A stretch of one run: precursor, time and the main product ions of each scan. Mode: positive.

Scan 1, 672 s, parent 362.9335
[158.964 61 | 183.812 17 | 191.102 13 | 226.952 23 | 233.115 21 | 303.155 18 | 361.165 20 | 361.224 31 | 361.265 100 | 361.358 14]

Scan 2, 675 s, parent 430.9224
[93.002 37 | 158.964 100 | 175.119 34 | 216.122 39 | 226.954 74 | 263.158 33 | 297.166 37 | 311.298 56 | 316.215 35 | 429.242 52]

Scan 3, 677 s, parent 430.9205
[156.014 20 | 158.963 100 | 226.955 37 | 289.150 19 | 320.230 19 | 361.347 20 | 388.249 18 | 429.193 20 | 429.231 19 | 429.312 23]

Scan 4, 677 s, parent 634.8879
[158.965 28 | 179.102 8 | 191.036 9 | 222.271 8 | 226.951 100 | 281.145 8 | 334.285 8 | 351.226 8 | 631.440 12 | 632.538 8]

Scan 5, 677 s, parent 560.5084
[158.992 28 | 226.950 38 | 374.244 30 | 489.388 47 | 557.409 34 | 557.441 44 | 557.493 44 | 558.493 28 | 558.544 26 | 560.504 100]

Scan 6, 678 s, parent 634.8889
[100.086 7 | 158.965 23 | 215.157 7 | 226.951 100 | 242.137 7 | 294.942 10 | 299.044 9 | 362.924 12 | 392.322 7 | 501.512 8]

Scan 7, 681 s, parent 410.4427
[123.041 13 | 137.143 18 | 157.084 15 | 158.158 50 | 172.171 17 | 186.187 28 | 254.295 14 | 257.080 14 | 343.148 17 | 410.439 100]

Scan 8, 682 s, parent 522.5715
[254.289 22 | 282.317 27 | 309.195 16 | 385.179 17 | 410.270 17 | 481.249 24 | 520.323 19 | 520.381 18 | 520.586 100 | 522.568 70]

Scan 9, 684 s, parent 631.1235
[147.085 22 | 170.857 20 | 226.952 100 | 233.815 19 | 529.451 20 | 627.516 22 | 628.420 30 | 629.388 35 | 629.540 60 | 631.115 78]

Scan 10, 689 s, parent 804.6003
[125.104 60 | 147.097 40 | 226.946 59 | 311.167 38 | 325.089 49 | 362.928 40 | 437.220 40 | 494.564 44 | 800.596 100 | 801.589 92]

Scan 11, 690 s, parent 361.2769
[90.979 55 | 119.938 51 | 135.104 55 | 158.965 100 | 159.970 63 | 195.085 54 | 249.082 54 | 313.204 55 | 359.218 53 | 359.263 53]

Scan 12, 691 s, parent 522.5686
[115.079 18 | 144.079 21 | 221.093 18 | 223.104 22 | 268.305 20 | 277.141 23 | 501.328 19 | 519.321 46 | 520.415 23 | 520.583 100]

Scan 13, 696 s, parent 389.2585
[153.117 48 | 176.071 60 | 188.995 68 | 235.034 46 | 291.151 45 | 312.915 45 | 327.228 48 | 333.198 45 | 371.236 56 | 387.214 100]

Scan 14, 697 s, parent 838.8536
[173.079 95 | 175.032 23 | 175.122 46 | 177.042 23 | 226.953 67 | 294.936 30 | 362.928 37 | 430.912 100 | 498.906 50 | 686.436 35]

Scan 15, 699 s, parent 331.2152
[103.956 79 | 108.088 91 | 125.095 98 | 175.069 79 | 237.138 83 | 274.211 77 | 274.749 100 | 275.152 89 | 288.174 91 | 329.202 89]

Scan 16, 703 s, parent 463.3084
[123.040 45 | 123.095 55 | 192.116 51 | 194.132 48 | 358.301 46 | 403.267 50 | 405.196 46 | 433.216 47 | 461.279 100 | 461.355 95]

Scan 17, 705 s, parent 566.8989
[111.119 7 | 158.965 34 | 217.825 8 | 226.952 100 | 389.258 8 | 464.516 9 | 543.015 7 | 563.363 11 | 564.371 11 | 565.370 17]

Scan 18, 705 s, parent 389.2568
[121.063 67 | 155.039 74 | 159.110 64 | 166.076 73 | 178.989 74 | 191.110 71 | 212.019 87 | 221.077 67 | 329.207 100 | 343.216 79]

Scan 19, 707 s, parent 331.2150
[129.985 71 | 145.095 76 | 169.088 68 | 184.102 66 | 199.875 76 | 248.212 100 | 259.131 78 | 262.903 70 | 316.205 68 | 329.177 70]

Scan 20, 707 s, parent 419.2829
[145.088 37 | 155.073 38 | 185.127 35 | 207.158 38 | 221.121 40 | 293.148 82 | 335.225 37 | 401.308 40 | 417.256 100 | 417.289 40]

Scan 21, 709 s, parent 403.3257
[163.078 68 | 188.147 63 | 221.115 61 | 255.186 74 | 282.160 62 | 331.210 74 | 359.164 85 | 361.173 63 | 401.219 100 | 401.262 91]

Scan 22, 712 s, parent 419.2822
[123.041 72 | 127.041 45 | 161.094 50 | 291.214 61 | 329.208 56 | 361.276 73 | 371.252 55 | 403.195 51 | 417.246 60 | 417.290 100]

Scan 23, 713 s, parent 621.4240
[217.082 68 | 299.069 64 | 318.292 55 | 351.148 59 | 391.251 59 | 554.469 68 | 557.454 73 | 619.309 100 | 619.357 70 | 619.395 61]

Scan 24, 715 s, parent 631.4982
[158.965 9 | 226.951 100 | 227.960 11 | 349.204 10 | 362.933 11 | 628.526 12 | 629.421 11 | 629.478 11 | 629.546 24 | 631.493 17]

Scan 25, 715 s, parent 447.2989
[107.967 9 | 158.967 12 | 235.133 11 | 389.295 11 | 445.249 12 | 445.267 15 | 445.281 19 | 445.339 24 | 445.368 18 | 447.293 100]

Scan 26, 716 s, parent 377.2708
[151.087 29 | 152.070 30 | 176.127 29 | 235.129 30 | 251.129 49 | 281.122 35 | 322.204 33 | 375.246 100 | 375.294 29 | 377.266 38]

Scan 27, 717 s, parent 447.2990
[331.161 16 | 389.229 17 | 389.297 19 | 399.247 16 | 400.230 14 | 445.205 14 | 445.284 24 | 445.343 24 | 445.375 37 | 447.294 100]

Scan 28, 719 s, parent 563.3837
[137.054 11 | 158.966 17 | 225.820 12 | 226.951 100 | 321.168 11 | 461.398 11 | 526.333 14 | 527.352 13 | 561.351 19 | 563.388 66]

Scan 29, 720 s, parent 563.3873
[158.964 52 | 226.953 100 | 282.281 8 | 400.753 11 | 405.332 9 | 461.276 8 | 509.308 10 | 561.320 11 | 561.372 14 | 563.380 68]

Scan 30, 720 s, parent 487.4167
[158.085 48 | 158.968 100 | 385.306 44 | 391.208 43 | 429.230 45 | 445.270 48 | 476.986 47 | 485.275 64 | 485.342 82 | 485.381 46]

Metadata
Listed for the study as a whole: Acropora, Porites
Instrument: maXis
Setting: Flint island
Method: maXis qTOF positive mode
Extract: 70% methanol
Material: coral or algae tissue disc
Transect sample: C
Project: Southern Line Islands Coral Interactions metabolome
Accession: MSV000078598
